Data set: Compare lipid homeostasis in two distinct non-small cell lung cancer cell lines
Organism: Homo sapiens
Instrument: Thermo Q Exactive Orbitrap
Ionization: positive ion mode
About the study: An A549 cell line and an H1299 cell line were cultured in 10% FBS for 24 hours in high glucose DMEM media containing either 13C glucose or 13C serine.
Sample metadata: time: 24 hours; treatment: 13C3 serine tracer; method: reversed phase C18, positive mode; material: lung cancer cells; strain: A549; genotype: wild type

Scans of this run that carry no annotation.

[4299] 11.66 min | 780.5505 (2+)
BEGIN PEAKS
(780.5445,51)
(721.4761,85)
(597.4843,553)
(575.5019,187)
(184.0729,21)
(146.9816,999)
(135.1167,37)
(123.1163,29)
(121.1010,35)
(109.1010,33)
(97.1011,27)
(95.0854,82)
(93.0700,28)
(86.0963,305)
(83.0854,36)
(81.0697,78)
(71.0728,33)
(69.0699,43)
(67.0542,35)
(57.0700,27)
END PEAKS

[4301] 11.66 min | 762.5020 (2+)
BEGIN PEAKS
(762.4949,21)
(719.4598,51)
(621.4836,568)
(599.5023,119)
(577.5156,62)
(463.2213,40)
(415.2195,29)
(313.2729,116)
(187.0809,53)
(186.0776,293)
(185.0767,362)
(184.0732,999)
(164.0080,508)
(146.9816,51)
(145.9979,23)
(135.1165,22)
(133.1015,24)
(124.9997,47)
(121.1006,21)
(120.9659,534)
(119.0854,40)
(109.1011,47)
(105.0700,23)
(97.1012,36)
(95.0853,70)
(93.0699,22)
(91.0539,27)
(87.0996,34)
(86.0961,127)
(85.1011,42)
(83.0854,46)
(81.0698,62)
(71.0854,52)
(69.0698,32)
(67.0542,53)
(57.0701,65)
END PEAKS

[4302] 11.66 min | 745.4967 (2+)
BEGIN PEAKS
(702.4530,332)
(622.4919,79)
(604.4745,418)
(462.2102,172)
(461.2063,139)
(330.0983,63)
(280.2722,84)
(279.2685,166)
(264.2658,81)
(185.0772,109)
(184.0731,903)
(176.9923,70)
(165.0120,72)
(164.0079,835)
(146.9814,62)
(145.9973,133)
(135.1168,69)
(131.0856,77)
(121.1009,110)
(120.9659,999)
(107.0855,75)
(97.1008,81)
(97.0647,107)
(96.0890,64)
(95.0853,102)
(93.0702,116)
(86.0962,87)
(83.0854,151)
(81.0698,202)
(79.0540,156)
(69.0698,180)
(67.0542,129)
(60.0556,69)
(57.0700,91)
(55.0542,59)
(53.7988,64)
END PEAKS

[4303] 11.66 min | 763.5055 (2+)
BEGIN PEAKS
(720.4570,140)
(622.4869,994)
(621.4839,142)
(600.5009,179)
(578.5229,115)
(577.5196,50)
(370.4958,49)
(356.2847,40)
(314.2759,91)
(313.2733,140)
(236.0631,41)
(223.9210,45)
(186.0779,198)
(185.0766,206)
(184.0732,597)
(165.0116,104)
(164.0082,940)
(135.1174,39)
(123.1167,66)
(121.1008,52)
(120.9660,999)
(104.6322,36)
(97.1010,70)
(95.0854,129)
(93.0700,49)
(91.0542,69)
(86.0963,89)
(85.1009,71)
(83.0855,95)
(81.0698,135)
(74.0961,44)
(71.0854,97)
(69.0697,42)
(67.0542,104)
(57.0699,111)
(53.9537,35)
END PEAKS

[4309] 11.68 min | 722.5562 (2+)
BEGIN PEAKS
(364.2604,607)
(359.2573,999)
(279.2682,173)
(266.2839,520)
(201.1634,150)
(185.0768,203)
(184.0730,819)
(173.1326,90)
(159.1165,218)
(157.1009,104)
(147.1169,108)
(145.1008,239)
(135.1166,199)
(133.1009,169)
(131.0854,396)
(129.0697,150)
(129.0545,217)
(123.0803,81)
(121.1011,306)
(119.0855,332)
(117.0698,310)
(109.1011,185)
(107.0854,272)
(105.0697,272)
(97.0646,213)
(95.0854,503)
(93.0698,538)
(91.0541,517)
(86.0963,113)
(83.0854,113)
(81.0697,426)
(79.0541,552)
(69.0697,207)
(67.0542,465)
(57.0335,129)
(55.0543,140)
END PEAKS

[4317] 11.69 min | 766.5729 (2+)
BEGIN PEAKS
(625.5132,82)
(623.4994,75)
(578.5221,29)
(184.0731,999)
(167.9792,27)
(131.0853,24)
(124.9995,34)
(109.1011,32)
(95.0855,58)
(93.0699,32)
(91.0543,35)
(86.0963,82)
(85.1012,28)
(83.0853,23)
(81.0698,43)
(79.0541,23)
(71.0855,29)
(69.0698,27)
(67.0543,38)
(60.0808,20)
(57.0700,43)
END PEAKS

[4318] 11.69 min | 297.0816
BEGIN PEAKS
(283.0299,999)
(281.0504,561)
(266.9984,166)
(265.0190,86)
(251.0056,20)
(227.0236,21)
(225.0423,148)
(91.0573,164)
(73.0467,145)
END PEAKS

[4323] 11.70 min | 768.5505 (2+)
BEGIN PEAKS
(709.4733,50)
(625.5108,39)
(585.4839,333)
(580.5323,36)
(563.5015,183)
(339.2881,39)
(214.9294,32)
(186.0774,65)
(185.0764,170)
(184.0733,733)
(168.0305,28)
(150.2430,33)
(146.9816,999)
(133.6050,27)
(124.9999,35)
(124.9380,32)
(123.1166,42)
(121.1006,33)
(109.1010,100)
(107.0852,48)
(98.6388,26)
(97.1012,38)
(95.0852,133)
(93.0697,53)
(86.0962,357)
(85.1008,47)
(83.0854,69)
(82.0726,31)
(81.0696,127)
(77.4695,25)
(71.0853,76)
(69.0699,66)
(67.0541,61)
(60.2881,24)
(57.0700,83)
(55.0544,32)
END PEAKS

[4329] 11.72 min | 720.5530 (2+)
BEGIN PEAKS
(184.0731,999)
(124.9995,34)
(86.0963,64)
END PEAKS

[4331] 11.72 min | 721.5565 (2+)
BEGIN PEAKS
(185.0767,138)
(184.0732,999)
(124.9998,35)
(86.0962,80)
END PEAKS

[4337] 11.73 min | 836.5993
BEGIN PEAKS
(222.0885,61)
(184.0731,999)
(146.9814,24)
(124.9997,31)
(86.0963,78)
(59.0731,21)
END PEAKS

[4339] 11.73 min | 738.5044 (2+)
BEGIN PEAKS
(695.4576,105)
(679.4672,42)
(597.4846,604)
(597.3942,42)
(575.5037,437)
(413.2045,51)
(398.8487,25)
(339.2865,34)
(311.2592,28)
(292.3318,29)
(219.2086,31)
(205.4234,26)
(200.6334,27)
(184.0730,48)
(164.0079,959)
(149.1317,41)
(146.9817,48)
(145.9971,46)
(135.1165,55)
(121.1011,92)
(120.9659,999)
(109.1013,76)
(107.0854,34)
(97.1012,59)
(95.0854,106)
(93.0696,38)
(86.0962,49)
(85.1010,43)
(83.0853,94)
(81.0698,118)
(71.0854,67)
(69.0699,73)
(67.0542,50)
(63.3842,28)
(57.0700,95)
(55.5266,26)
END PEAKS

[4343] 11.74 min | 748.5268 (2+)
BEGIN PEAKS
(390.2768,23)
(359.2590,42)
(292.2998,20)
(186.0775,89)
(185.0767,227)
(184.0731,999)
(124.9997,37)
(119.0854,27)
(107.0854,20)
(105.0696,20)
(95.0853,36)
(93.0697,23)
(91.0541,28)
(87.0997,21)
(86.0962,79)
(81.0697,35)
(79.0540,31)
(67.0542,30)
(60.0809,22)
END PEAKS

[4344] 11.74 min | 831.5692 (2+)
BEGIN PEAKS
(831.5598,20)
(772.4907,95)
(648.5030,768)
(647.5016,103)
(643.5668,23)
(626.5210,98)
(625.5161,26)
(490.2398,21)
(489.2382,25)
(416.8055,21)
(237.1003,20)
(184.0728,74)
(147.9850,35)
(146.9815,999)
(131.0854,25)
(123.1166,29)
(121.1015,26)
(109.1008,26)
(105.0696,26)
(97.1011,29)
(95.0853,70)
(93.0696,41)
(91.9914,30)
(91.0541,38)
(87.0997,29)
(86.0963,410)
(85.1011,28)
(83.0855,36)
(81.0697,58)
(79.0540,27)
(74.0963,197)
(71.0728,34)
(69.0698,35)
(67.0542,64)
END PEAKS

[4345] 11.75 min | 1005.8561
BEGIN PEAKS
(1005.8547,966)
(705.5887,999)
END PEAKS

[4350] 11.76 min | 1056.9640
BEGIN PEAKS
(74.0963,999)
END PEAKS

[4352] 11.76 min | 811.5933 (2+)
BEGIN PEAKS
(186.0777,194)
(185.0767,300)
(184.0731,999)
(124.9995,38)
(87.0996,25)
(86.0963,105)
(60.0808,23)
END PEAKS

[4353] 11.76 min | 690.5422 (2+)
BEGIN PEAKS
(184.0731,999)
(124.9994,36)
(86.0963,78)
END PEAKS

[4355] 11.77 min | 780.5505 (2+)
BEGIN PEAKS
(780.5467,33)
(721.4756,88)
(698.2159,22)
(628.4040,21)
(597.4845,557)
(597.3928,35)
(575.5032,163)
(439.2208,36)
(409.5405,21)
(328.7993,21)
(184.0736,35)
(146.9816,999)
(135.1170,35)
(123.1171,23)
(121.1013,39)
(109.1010,64)
(97.1013,26)
(95.0853,113)
(86.0963,380)
(83.0854,44)
(81.0697,79)
(71.0729,32)
(69.0698,40)
(67.0542,58)
(57.0700,31)
END PEAKS

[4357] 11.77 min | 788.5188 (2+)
BEGIN PEAKS
(745.4721,90)
(665.5056,42)
(647.5001,926)
(647.3940,50)
(625.5121,168)
(603.5392,40)
(463.2213,63)
(339.2869,162)
(211.0087,36)
(186.0776,53)
(185.0770,65)
(184.0732,195)
(164.0081,967)
(146.9814,71)
(145.9978,42)
(135.1167,48)
(133.1004,45)
(121.1014,53)
(120.9659,999)
(119.0854,40)
(109.1010,52)
(105.0696,57)
(97.1011,88)
(95.0854,138)
(93.0698,69)
(91.0540,89)
(86.0963,105)
(85.1009,51)
(83.0854,85)
(81.0698,111)
(79.0541,55)
(71.0856,38)
(69.0699,55)
(67.0543,95)
(57.0699,43)
(55.0544,53)
END PEAKS

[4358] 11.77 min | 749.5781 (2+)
BEGIN PEAKS
(391.2784,34)
(390.2760,38)
(360.2613,68)
(359.2582,55)
(293.3020,27)
(292.2997,27)
(187.0814,22)
(186.0777,230)
(185.0767,288)
(184.0731,999)
(159.1171,22)
(133.1013,35)
(131.0856,41)
(129.0542,26)
(124.9997,28)
(121.1009,29)
(119.0856,48)
(117.0697,31)
(109.1013,21)
(107.0853,35)
(105.0699,44)
(95.0853,60)
(93.0698,64)
(91.0541,54)
(87.0996,30)
(86.0962,94)
(81.0698,60)
(79.0540,45)
(69.0697,26)
(67.0541,72)
(60.0808,23)
(55.0544,24)
END PEAKS

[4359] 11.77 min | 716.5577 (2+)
BEGIN PEAKS
(575.5022,378)
(339.2896,34)
(313.2737,21)
(184.0732,999)
(149.1320,22)
(135.1166,49)
(124.9999,35)
(123.1166,36)
(121.1010,77)
(111.0803,29)
(109.1010,64)
(97.1009,55)
(95.0854,105)
(86.0962,76)
(85.1009,29)
(83.0854,87)
(81.0697,104)
(79.0540,23)
(71.0855,40)
(69.0700,61)
(67.0543,73)
(57.0700,59)
(55.0544,29)
END PEAKS

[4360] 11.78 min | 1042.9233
BEGIN PEAKS
(665.5911,757)
(384.3256,999)
(378.7262,718)
(356.1566,739)
(291.7460,613)
(203.9949,561)
END PEAKS

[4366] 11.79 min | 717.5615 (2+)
BEGIN PEAKS
(576.5056,189)
(185.0767,125)
(184.0732,999)
(135.1167,21)
(124.9994,33)
(121.1009,28)
(109.1011,30)
(97.1011,25)
(95.0853,51)
(86.0963,61)
(83.0854,34)
(81.0698,48)
(71.0855,23)
(69.0699,27)
(67.0542,29)
(57.0700,21)
END PEAKS

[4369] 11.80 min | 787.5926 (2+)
BEGIN PEAKS
(211.0082,51)
(187.0815,24)
(186.0778,213)
(185.0768,292)
(184.0732,999)
(146.9816,45)
(124.9998,43)
(120.9661,29)
(87.0997,41)
(86.0963,117)
(60.0808,27)
END PEAKS

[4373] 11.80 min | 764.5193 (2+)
BEGIN PEAKS
(735.3829,49)
(721.4699,80)
(696.4968,52)
(623.4999,698)
(621.4844,43)
(601.5171,343)
(581.4815,50)
(505.4604,47)
(439.2183,60)
(215.4803,49)
(214.9384,39)
(184.0728,371)
(164.0081,983)
(149.1321,54)
(146.9810,84)
(145.9979,53)
(135.1169,47)
(123.1167,59)
(121.1004,74)
(120.9660,999)
(109.1013,89)
(97.1009,117)
(95.0853,255)
(93.0697,84)
(91.0543,49)
(88.2146,39)
(86.0962,63)
(85.1010,88)
(83.0853,111)
(81.0697,179)
(79.0541,75)
(71.0854,76)
(69.0699,106)
(67.0542,149)
(57.0700,96)
(55.0542,49)
END PEAKS

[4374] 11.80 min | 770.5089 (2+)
BEGIN PEAKS
(727.4617,47)
(629.4825,85)
(627.5255,113)
(587.4883,133)
(586.4850,30)
(565.5089,69)
(564.5057,30)
(341.2945,47)
(340.2924,65)
(339.2870,52)
(184.0732,999)
(164.0077,112)
(148.9856,29)
(146.9817,333)
(145.9975,31)
(135.1165,28)
(124.9994,36)
(121.1008,55)
(120.9658,141)
(119.0856,59)
(109.1012,51)
(107.0852,34)
(105.0700,35)
(97.1008,61)
(96.0888,34)
(95.0855,118)
(93.0698,51)
(91.0540,49)
(86.0963,153)
(83.0855,60)
(81.0698,106)
(79.0541,43)
(69.0698,80)
(67.0543,82)
(57.0700,55)
(55.0544,28)
END PEAKS

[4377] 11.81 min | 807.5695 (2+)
BEGIN PEAKS
(807.5648,36)
(748.4905,90)
(679.0107,25)
(624.5031,521)
(623.4996,77)
(619.5589,66)
(602.5228,197)
(601.5187,33)
(421.5801,25)
(296.0281,23)
(292.6073,23)
(188.2399,24)
(185.0778,30)
(184.0730,438)
(174.0969,27)
(173.3221,21)
(147.9851,56)
(146.9815,999)
(123.1169,48)
(121.1007,26)
(109.1009,37)
(97.1007,21)
(95.0852,103)
(93.0700,26)
(89.0200,21)
(87.0996,38)
(86.0963,339)
(83.0855,67)
(81.0697,78)
(79.0541,26)
(71.0731,27)
(69.0697,56)
(67.0542,81)
END PEAKS

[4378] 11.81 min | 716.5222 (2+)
BEGIN PEAKS
(575.5027,77)
(184.0731,999)
(124.9995,26)
(86.0963,70)
(81.0698,28)
END PEAKS

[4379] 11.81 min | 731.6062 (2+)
BEGIN PEAKS
(184.0730,999)
(124.9995,34)
(86.0962,62)
END PEAKS

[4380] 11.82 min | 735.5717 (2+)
BEGIN PEAKS
(282.2789,36)
(274.0914,57)
(266.2747,84)
(265.2716,79)
(264.2680,265)
(252.2689,26)
(204.0863,96)
(197.0441,28)
(186.0760,101)
(185.0767,163)
(184.0732,999)
(168.0654,23)
(167.0338,36)
(144.0654,95)
(138.0548,97)
(126.0548,134)
(124.9998,29)
(121.0286,43)
(96.0442,21)
(86.0963,81)
(84.0443,46)
(60.0445,38)
END PEAKS

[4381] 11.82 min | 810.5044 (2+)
BEGIN PEAKS
(186.0777,84)
(185.0767,225)
(184.0732,999)
(124.9996,41)
(86.0963,101)
(60.0809,23)
END PEAKS

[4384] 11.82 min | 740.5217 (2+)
BEGIN PEAKS
(681.4824,233)
(599.5026,689)
(557.4851,90)
(535.5029,159)
(367.2833,107)
(313.2733,887)
(203.1788,77)
(184.0730,999)
(166.0144,94)
(147.1161,72)
(146.9816,406)
(133.1011,89)
(131.0851,82)
(123.1166,82)
(121.1015,99)
(120.9660,86)
(119.0854,237)
(109.1009,251)
(107.0852,71)
(105.0700,124)
(97.1011,170)
(95.0852,409)
(93.0697,88)
(91.9904,92)
(91.0541,187)
(86.0961,362)
(85.1009,218)
(83.0853,272)
(81.0697,305)
(79.0542,101)
(71.0854,315)
(69.0698,211)
(67.0541,196)
(57.0701,431)
(57.0337,90)
(55.0544,83)
END PEAKS

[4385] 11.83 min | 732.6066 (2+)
BEGIN PEAKS
(185.0767,49)
(184.0732,999)
(124.9995,32)
(86.0963,74)
END PEAKS

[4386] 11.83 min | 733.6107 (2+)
BEGIN PEAKS
(185.0767,93)
(184.0731,999)
(124.9996,31)
(86.0963,74)
(60.0809,21)
END PEAKS

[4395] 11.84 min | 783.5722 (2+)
BEGIN PEAKS
(185.0767,106)
(184.0731,999)
(124.9997,42)
(86.0963,84)
(60.0808,21)
END PEAKS

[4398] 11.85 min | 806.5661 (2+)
BEGIN PEAKS
(806.5696,36)
(747.4910,87)
(623.4991,519)
(601.5176,198)
(467.2531,26)
(215.4759,21)
(184.0730,241)
(146.9815,999)
(135.1164,21)
(121.1009,41)
(109.1011,31)
(107.0856,31)
(97.1011,27)
(95.0854,76)
(93.0694,23)
(86.0963,333)
(83.0853,41)
(81.0699,93)
(71.0730,24)
(69.0699,56)
(67.0541,59)
END PEAKS

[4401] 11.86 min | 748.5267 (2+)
BEGIN PEAKS
(385.2740,33)
(266.2794,21)
(186.0777,95)
(185.0769,251)
(184.0732,999)
(124.9996,42)
(119.0855,21)
(105.0699,23)
(95.0854,32)
(93.0695,31)
(91.0540,26)
(86.0963,84)
(81.0698,32)
(79.0542,28)
(67.0541,30)
END PEAKS

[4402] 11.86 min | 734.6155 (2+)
BEGIN PEAKS
(264.2681,63)
(186.0772,28)
(185.0768,57)
(184.0732,999)
(126.0549,25)
(124.9996,38)
(86.0963,81)
END PEAKS

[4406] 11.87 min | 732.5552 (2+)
BEGIN PEAKS
(185.0767,101)
(184.0732,999)
(124.9996,34)
(86.0963,74)
END PEAKS
